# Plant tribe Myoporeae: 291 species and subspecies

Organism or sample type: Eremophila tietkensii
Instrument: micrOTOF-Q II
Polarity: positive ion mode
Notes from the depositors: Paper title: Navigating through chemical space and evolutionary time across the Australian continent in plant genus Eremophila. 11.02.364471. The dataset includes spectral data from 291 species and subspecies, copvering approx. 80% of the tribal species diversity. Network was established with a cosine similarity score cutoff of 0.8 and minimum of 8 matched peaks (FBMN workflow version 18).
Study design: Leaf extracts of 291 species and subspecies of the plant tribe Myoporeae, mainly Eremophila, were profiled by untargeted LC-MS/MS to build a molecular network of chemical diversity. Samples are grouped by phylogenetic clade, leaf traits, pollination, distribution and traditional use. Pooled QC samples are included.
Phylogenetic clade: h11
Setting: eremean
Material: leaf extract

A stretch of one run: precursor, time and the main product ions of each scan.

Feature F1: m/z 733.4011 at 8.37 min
257.1133 / 36
313.1798 / 156
331.1898 / 1000
332.1929 / 236
349.2005 / 225
350.1955 / 48

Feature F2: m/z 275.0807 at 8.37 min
91.0539 / 132
119.0487 / 190
147.0447 / 1000
148.0504 / 113
202.1912 / 39

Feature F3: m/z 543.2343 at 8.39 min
123.1169 / 123
149.0590 / 144
169.1221 / 529
177.0555 / 1000
178.0572 / 141
195.0642 / 243
327.1609 / 112
345.1703 / 616
346.1728 / 151
363.1805 / 147

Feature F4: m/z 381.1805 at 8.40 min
81.0699 / 112
95.0844 / 140
121.0656 / 182
123.1158 / 433
149.0593 / 705
151.1107 / 138
169.1229 / 172
177.0544 / 1000
195.0631 / 120
331.1810 / 106

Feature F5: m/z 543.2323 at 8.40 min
149.0584 / 157
169.1224 / 529
177.0545 / 1000
178.0586 / 120
187.1329 / 110
195.0639 / 176
327.1605 / 122
345.1688 / 575
346.1716 / 119
363.1800 / 132

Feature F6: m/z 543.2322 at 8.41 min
123.1162 / 119
149.0612 / 165
169.1216 / 622
177.0546 / 1000
187.1309 / 102
195.0636 / 233
327.1584 / 200
345.1711 / 694
346.1725 / 140
363.1776 / 140

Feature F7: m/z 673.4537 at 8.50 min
95.0856 / 84
127.1123 / 240
255.2072 / 188
273.2208 / 479
274.2264 / 151
283.2043 / 88
291.2328 / 115
301.2157 / 1000
302.2191 / 223
319.2297 / 283

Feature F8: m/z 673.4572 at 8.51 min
127.1113 / 286
255.2086 / 197
273.2214 / 607
274.2237 / 170
291.2294 / 141
299.1941 / 92
301.2152 / 1000
302.2204 / 303
319.2252 / 340
320.2305 / 113

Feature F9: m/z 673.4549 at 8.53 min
127.1115 / 114
143.0916 / 63
255.2099 / 160
273.2188 / 323
274.2267 / 126
299.1996 / 110
301.2145 / 1000
302.2224 / 136
319.2229 / 205
320.2244 / 89

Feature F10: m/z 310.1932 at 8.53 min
83.0489 / 88
85.0631 / 122
126.0521 / 111
135.0452 / 97
152.0718 / 129
163.0374 / 1000
164.0438 / 131
208.1309 / 440
209.1360 / 87
210.1125 / 133

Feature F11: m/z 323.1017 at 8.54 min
145.0277 / 245
146.0315 / 32
177.0535 / 1000
178.0567 / 125

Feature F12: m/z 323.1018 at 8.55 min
117.0323 / 35
145.0287 / 267
177.0544 / 1000
178.0580 / 110

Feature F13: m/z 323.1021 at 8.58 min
117.0334 / 31
145.0281 / 270
146.0317 / 36
177.0545 / 1000
178.0585 / 123

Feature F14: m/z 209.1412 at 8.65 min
67.0582 / 104
95.0530 / 96
95.0831 / 82
107.0857 / 112
109.0654 / 100
109.1019 / 71
121.0993 / 100
148.0925 / 76
151.1114 / 1000
152.1133 / 146

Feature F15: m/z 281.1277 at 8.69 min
83.0483 / 1000
84.0531 / 51
95.0503 / 112
105.0328 / 298
106.0365 / 58
123.0429 / 160
137.0612 / 122
165.0536 / 122
166.0556 / 34
183.0639 / 73

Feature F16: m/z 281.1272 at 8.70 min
83.0489 / 1000
84.0502 / 63
93.0676 / 35
95.0483 / 90
105.0329 / 444
106.0328 / 34
123.0442 / 326
137.0592 / 109
165.0545 / 100
183.0605 / 65

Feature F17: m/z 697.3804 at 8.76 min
229.1266 / 176
263.1292 / 137
275.1268 / 153
285.1863 / 1000
286.1864 / 251
295.1705 / 276
313.1800 / 898
314.1830 / 225
331.1914 / 225
349.2018 / 184

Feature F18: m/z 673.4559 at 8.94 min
201.1548 / 46
255.2126 / 121
257.2161 / 57
273.2247 / 110
283.2083 / 111
301.2154 / 1000
302.2190 / 198
319.2256 / 940
320.2327 / 182
321.2303 / 35

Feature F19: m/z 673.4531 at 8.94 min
95.0821 / 47
245.2240 / 40
255.2101 / 110
256.2149 / 38
273.2160 / 74
283.2039 / 118
301.2166 / 927
302.2181 / 160
319.2255 / 1000
320.2314 / 178

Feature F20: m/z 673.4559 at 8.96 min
255.2098 / 111
256.2071 / 38
257.2214 / 45
273.2220 / 122
283.2047 / 79
301.2161 / 1000
302.2153 / 256
319.2276 / 788
320.2314 / 194

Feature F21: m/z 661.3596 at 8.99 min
109.1005 / 109
229.1221 / 294
257.1209 / 236
275.1297 / 321
285.1845 / 1000
286.1860 / 271
295.1695 / 169
313.1783 / 861
314.1784 / 236
331.1924 / 279

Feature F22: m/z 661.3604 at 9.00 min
173.0580 / 143
229.1223 / 259
239.1767 / 200
257.1169 / 245
275.1239 / 322
285.1838 / 833
286.1844 / 319
313.1808 / 1000
314.1789 / 261
331.1910 / 325

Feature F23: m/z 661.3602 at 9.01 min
229.1208 / 206
257.1182 / 200
275.1271 / 351
285.1846 / 897
286.1883 / 174
295.1651 / 136
313.1810 / 1000
314.1840 / 193
331.1906 / 434
332.1891 / 117

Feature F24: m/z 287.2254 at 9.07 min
83.0844 / 1000
95.0856 / 452
107.0854 / 416
119.0841 / 577
131.0857 / 407
133.1014 / 569
145.0992 / 584
157.1028 / 418
173.1316 / 455
187.1471 / 723

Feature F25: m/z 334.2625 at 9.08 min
81.0665 / 345
83.0493 / 1000
93.0697 / 342
105.0690 / 333
107.0845 / 446
131.0834 / 325
133.0993 / 319
192.0991 / 458
238.1059 / 467
276.2310 / 791

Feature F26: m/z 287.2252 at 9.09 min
81.0692 / 300
83.0854 / 782
95.0840 / 354
105.0670 / 359
107.0849 / 347
119.0861 / 298
127.1086 / 423
133.1004 / 729
161.1329 / 423
187.1463 / 1000

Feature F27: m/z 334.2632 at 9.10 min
83.0490 / 621
93.0648 / 272
95.0844 / 276
156.0859 / 266
169.1004 / 651
211.1559 / 282
276.2311 / 1000
277.2354 / 336
316.2575 / 329
332.2443 / 276

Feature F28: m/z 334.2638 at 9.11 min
83.0507 / 375
91.0568 / 335
95.0899 / 299
107.0853 / 694
119.0810 / 371
131.0861 / 518
169.0988 / 327
276.2295 / 1000
277.2328 / 339
332.2601 / 311

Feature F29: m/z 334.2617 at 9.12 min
79.0540 / 324
81.0698 / 366
83.0489 / 585
119.0878 / 293
121.1001 / 345
131.0842 / 310
192.0981 / 307
195.1146 / 328
197.1302 / 303
276.2269 / 1000

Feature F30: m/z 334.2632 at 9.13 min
69.0725 / 255
81.0673 / 356
83.0461 / 343
105.0712 / 281
117.0672 / 258
131.0840 / 373
133.0974 / 317
161.1297 / 291
166.1162 / 268
276.2342 / 1000

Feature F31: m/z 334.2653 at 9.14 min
69.0678 / 295
81.0694 / 505
83.0468 / 331
91.0523 / 331
117.0712 / 348
131.0867 / 374
147.1129 / 358
153.0134 / 305
229.1579 / 331
276.2293 / 1000

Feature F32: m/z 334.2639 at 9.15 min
69.0681 / 224
93.0704 / 283
135.1007 / 227
143.0836 / 349
147.0813 / 326
161.1306 / 623
195.1088 / 320
276.2339 / 1000
276.2876 / 266
277.2338 / 385

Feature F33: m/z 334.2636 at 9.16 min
83.0478 / 306
91.0580 / 238
95.0843 / 318
131.0865 / 248
133.0984 / 221
145.1089 / 338
161.1312 / 240
189.1463 / 215
276.2305 / 1000
277.2303 / 240

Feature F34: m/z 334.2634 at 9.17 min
69.0676 / 378
81.0704 / 256
93.0677 / 203
95.0844 / 203
105.0705 / 215
131.0810 / 262
135.0788 / 433
161.1278 / 441
276.2319 / 1000
277.2338 / 329

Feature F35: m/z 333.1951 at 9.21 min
81.0677 / 431
95.0838 / 378
119.0853 / 604
131.0810 / 400
135.0792 / 390
147.1118 / 390
161.1322 / 1000
169.1047 / 426
189.1283 / 421
276.2320 / 642

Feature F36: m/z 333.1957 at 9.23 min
69.0681 / 531
81.0691 / 562
95.0858 / 642
105.0691 / 633
133.1053 / 584
135.0784 / 540
143.0841 / 734
161.1309 / 938
213.1343 / 540
276.2267 / 1000

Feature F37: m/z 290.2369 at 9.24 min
69.0688 / 107
95.0884 / 59
100.0746 / 83
121.0964 / 61
122.0957 / 89
133.0975 / 67
147.1180 / 72
162.1389 / 57
232.2042 / 1000
233.2092 / 180

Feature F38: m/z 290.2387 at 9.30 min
93.0720 / 74
95.0853 / 118
100.0739 / 76
107.0913 / 74
122.0972 / 130
133.0979 / 88
148.1113 / 90
159.1122 / 70
232.2048 / 1000
233.2066 / 180

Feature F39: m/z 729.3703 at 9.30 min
109.0993 / 255
117.0677 / 216
197.1281 / 350
231.1355 / 253
243.1360 / 436
275.1303 / 214
285.1862 / 1000
311.1706 / 321
313.1806 / 750
331.1865 / 299

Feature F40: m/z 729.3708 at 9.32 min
97.0635 / 234
197.1322 / 308
243.1386 / 311
271.1321 / 212
275.1277 / 204
285.1848 / 1000
311.1662 / 228
313.1792 / 789
331.1860 / 251
365.1974 / 245

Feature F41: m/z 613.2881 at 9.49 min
197.1307 / 374
215.1404 / 433
243.1365 / 855
244.1411 / 138
261.1544 / 97
271.1323 / 1000
272.1346 / 194
289.1420 / 806
290.1455 / 205
307.1555 / 363

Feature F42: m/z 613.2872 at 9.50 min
197.1315 / 227
215.1427 / 417
243.1373 / 719
253.1239 / 128
261.1488 / 162
271.1321 / 737
272.1362 / 132
289.1413 / 1000
290.1473 / 147
307.1546 / 297

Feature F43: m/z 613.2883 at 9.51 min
197.1319 / 342
215.1432 / 558
243.1381 / 1000
244.1395 / 167
261.1474 / 180
271.1321 / 996
272.1322 / 183
289.1425 / 998
290.1455 / 154
307.1514 / 330

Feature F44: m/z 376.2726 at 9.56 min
82.0793 / 251
86.0578 / 242
98.0596 / 921
99.0588 / 291
318.2392 / 996
318.2773 / 608
319.2481 / 313
362.0613 / 1000
362.1567 / 256
374.1962 / 357

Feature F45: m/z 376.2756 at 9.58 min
98.0647 / 393
109.0664 / 275
142.0831 / 345
171.1029 / 258
232.2041 / 450
318.2386 / 1000
318.2905 / 288
319.2455 / 301
362.0581 / 926
362.1423 / 336

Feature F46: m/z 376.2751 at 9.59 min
87.0682 / 296
149.1288 / 269
171.1063 / 269
232.2080 / 368
290.2394 / 251
318.2438 / 1000
319.2323 / 363
347.0340 / 386
362.0629 / 1000
374.2032 / 247

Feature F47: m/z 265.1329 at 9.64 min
79.0526 / 66
81.0679 / 62
83.0493 / 1000
84.0517 / 93
95.0124 / 124
121.0619 / 93
125.0581 / 205
147.0845 / 69
149.0596 / 152
167.0718 / 336

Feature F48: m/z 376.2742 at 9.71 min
87.0444 / 223
109.1036 / 161
121.1004 / 157
124.0792 / 257
169.0918 / 134
232.2018 / 396
251.2016 / 125
318.2392 / 1000
319.2380 / 432

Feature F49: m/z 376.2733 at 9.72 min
86.0564 / 137
87.0417 / 317
98.0613 / 137
232.1998 / 389
318.2395 / 1000
319.2485 / 338

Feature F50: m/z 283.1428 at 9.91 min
85.0645 / 406
93.0703 / 133
95.0493 / 464
105.0333 / 766
117.0702 / 125
123.0436 / 1000
137.0590 / 257
163.0740 / 181
165.0565 / 316
183.0660 / 765

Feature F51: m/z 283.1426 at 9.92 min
85.0653 / 358
95.0486 / 419
105.0338 / 466
117.0701 / 135
123.0435 / 1000
135.0790 / 139
137.0601 / 212
163.0749 / 154
165.0543 / 279
183.0654 / 615

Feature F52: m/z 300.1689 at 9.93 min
85.0652 / 233
95.0488 / 145
105.0331 / 186
123.0442 / 529
135.0807 / 76
137.0620 / 118
163.0728 / 121
165.0538 / 255
183.0646 / 1000
184.0662 / 132

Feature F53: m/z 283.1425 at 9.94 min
67.0535 / 103
85.0644 / 376
95.0488 / 295
105.0332 / 445
117.0689 / 101
123.0436 / 1000
135.0800 / 107
137.0590 / 157
165.0537 / 307
183.0648 / 634

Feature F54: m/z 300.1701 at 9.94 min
85.0643 / 250
95.0489 / 161
105.0341 / 165
123.0435 / 450
137.0567 / 88
163.0755 / 117
165.0537 / 252
181.0851 / 68
183.0649 / 1000
184.0724 / 90

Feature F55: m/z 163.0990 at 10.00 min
77.0395 / 168
79.0531 / 174
91.0547 / 180
95.0476 / 65
107.0492 / 1000
108.0511 / 45
115.0555 / 42
116.0635 / 87
117.0697 / 61
120.0550 / 45

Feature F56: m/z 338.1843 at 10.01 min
81.0691 / 78
85.0667 / 182
190.1218 / 1000
191.1245 / 197
192.1018 / 349
220.0930 / 84
236.1278 / 679
237.1358 / 88
238.1032 / 416
274.1781 / 124

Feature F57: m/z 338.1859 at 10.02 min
81.0713 / 97
85.0664 / 222
165.1268 / 67
190.1229 / 1000
191.1275 / 99
192.0996 / 504
236.1281 / 469
237.1325 / 128
238.1058 / 402
274.1740 / 74

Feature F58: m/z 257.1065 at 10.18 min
129.0698 / 126
135.0434 / 119
141.0701 / 160
142.0786 / 429
143.0791 / 129
155.0493 / 1000
156.0480 / 232
156.0890 / 110
169.1011 / 193
170.0721 / 119

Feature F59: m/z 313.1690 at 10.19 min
155.0486 / 383
155.0826 / 197
157.0994 / 198
169.0617 / 272
169.0971 / 224
170.0714 / 232
183.1167 / 171
211.1165 / 165
257.1154 / 1000
271.1292 / 166

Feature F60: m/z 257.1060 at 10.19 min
129.0698 / 137
135.0445 / 121
141.0696 / 184
142.0771 / 395
143.0843 / 141
155.0496 / 1000
156.0502 / 172
169.0971 / 167
170.0749 / 198
173.0605 / 96
